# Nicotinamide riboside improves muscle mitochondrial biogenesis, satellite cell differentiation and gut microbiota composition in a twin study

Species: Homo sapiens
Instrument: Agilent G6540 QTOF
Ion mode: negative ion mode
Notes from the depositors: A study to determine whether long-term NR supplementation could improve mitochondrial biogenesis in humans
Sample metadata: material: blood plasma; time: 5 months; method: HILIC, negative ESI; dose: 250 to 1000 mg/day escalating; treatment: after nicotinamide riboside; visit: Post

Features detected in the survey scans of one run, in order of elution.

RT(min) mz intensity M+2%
12.25 455.004 1.2e3 -
12.25 474.996 1.1e3 -
12.25 280.985 1.0e3 -
12.26 562.993 1.2e3 -
12.26 809.004 1.0e3 -
12.26 552.999 9.8e2 -
12.26 571.002 9.2e2 -
12.26 965.005 8.3e2 -
12.26 1034.003 8.2e2 -
12.26 909.006 7.8e2 -
12.27 755.000 9.8e2 -
12.27 897.005 8.9e2 -
12.27 944.997 8.7e2 -
12.27 880.999 8.4e2 -
12.29 739.002 1.2e3 -
12.29 450.996 1.1e3 -
12.29 462.991 1.1e3 -
12.29 574.998 1.1e3 -
12.29 865.010 9.3e2 -
12.29 819.012 8.1e2 -
12.30 485.000 1.2e3 -
12.30 519.000 1.0e3 -
12.30 483.000 9.7e2 -
12.30 216.992 7.9e2 -
12.30 920.996 7.8e2 -
12.31 684.996 9.4e2 -
12.31 845.001 9.1e2 -
12.32 366.991 1.2e3 -
12.32 388.996 1.1e3 -
12.32 728.999 1.1e3 -
12.32 259.000 1.1e3 -
12.32 364.997 1.0e3 -
12.32 833.006 9.7e2 -
12.32 348.992 9.7e2 -
12.32 438.991 8.8e2 -
12.33 400.997 1.2e3 -
12.33 442.994 1.0e3 -
12.33 292.987 1.0e3 -
12.33 585.001 9.8e2 -
12.33 747.002 9.7e2 -
12.33 918.998 7.6e2 -
12.34 642.997 1.0e3 -
12.34 302.989 1.0e3 -
12.35 808.996 1.1e3 -
12.35 601.003 1.0e3 -
12.35 739.005 9.2e2 -
12.36 394.991 1.2e3 -
12.36 701.012 1.0e3 -
12.36 510.992 9.8e2 -
12.36 290.998 9.7e2 -
12.36 352.992 9.3e2 -
12.36 479.000 9.0e2 -
12.36 284.988 8.4e2 -
12.36 606.995 8.3e2 -
12.37 580.996 1.2e3 -
12.37 268.989 1.1e3 -
12.37 464.994 9.8e2 -
12.37 767.008 8.8e2 -
12.37 281.000 8.7e2 -
12.38 520.998 9.4e2 -
12.38 363.003 8.9e2 -
12.39 742.999 7.7e2 -
12.40 262.992 1.1e3 -
12.40 518.993 1.1e3 -
12.40 717.003 1.0e3 -
12.40 670.994 8.3e2 -
12.40 939.006 7.6e2 -
12.41 478.995 1.2e3 -
12.41 542.992 1.1e3 -
12.41 604.996 1.1e3 -
12.41 280.985 8.1e2 -
12.41 364.992 7.8e2 -
12.42 749.009 1.2e3 -
12.42 450.996 1.1e3 -
12.43 266.990 1.2e3 -
12.45 608.998 1.0e3 -
12.46 769.008 1.2e3 -
12.46 805.008 8.1e2 -
